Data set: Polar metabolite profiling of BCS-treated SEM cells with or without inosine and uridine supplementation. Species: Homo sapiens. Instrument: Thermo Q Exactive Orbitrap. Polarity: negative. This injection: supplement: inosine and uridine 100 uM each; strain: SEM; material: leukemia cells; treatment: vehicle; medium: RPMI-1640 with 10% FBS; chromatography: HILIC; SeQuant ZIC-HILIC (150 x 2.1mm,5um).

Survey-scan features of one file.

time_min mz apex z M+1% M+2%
5.10 260.969 1.4e6 - - -
5.10 364.991 8.4e5 - - -
5.10 244.007 6.5e5 - - -
5.10 155.990 6.1e5 - - -
5.12 233.977 8.6e5 - - -
5.12 258.020 6.5e5 - - -
5.12 175.976 5.6e5 - - -
5.14 277.990 1.4e6 - - -
5.16 380.985 6.0e5 - - -
5.16 139.031 5.9e5 - - -
5.19 108.004 9.0e5 - - -
5.21 259.963 8.4e5 - - -
5.23 148.995 9.5e5 - - -
5.23 215.988 8.9e5 - - -
5.25 366.970 8.8e5 - - -
5.27 87.995 1.1e6 - - -
5.27 272.002 7.4e5 - - -
5.29 410.959 1.3e6 - - -
5.29 197.738 5.6e5 - - -
5.31 243.985 8.5e5 - - -
5.31 141.986 5.6e5 - - -
5.33 159.031 8.9e5 - - -
5.33 88.218 5.0e5 - - -
5.37 257.955 1.6e6 - - -
5.37 426.954 7.7e5 - - -
5.37 168.047 7.6e5 - - -
5.39 791.017 1.6e6 - - -
5.39 492.932 1.5e6 - - -
5.39 625.951 1.3e6 - - -
5.39 88.107 1.3e6 - - -
5.39 395.941 1.3e6 - - -
5.39 707.143 7.3e5 - - -
5.39 178.988 5.4e5 - - -
5.41 152.986 1.5e6 - - -
5.41 395.022 1.1e6 - - -
5.41 377.053 8.1e5 - - -
5.43 152.986 1.6e6 - - -
5.43 394.907 1.1e6 - - -
5.45 141.021 1.2e6 - - -
5.46 814.921 1.1e6 - - -
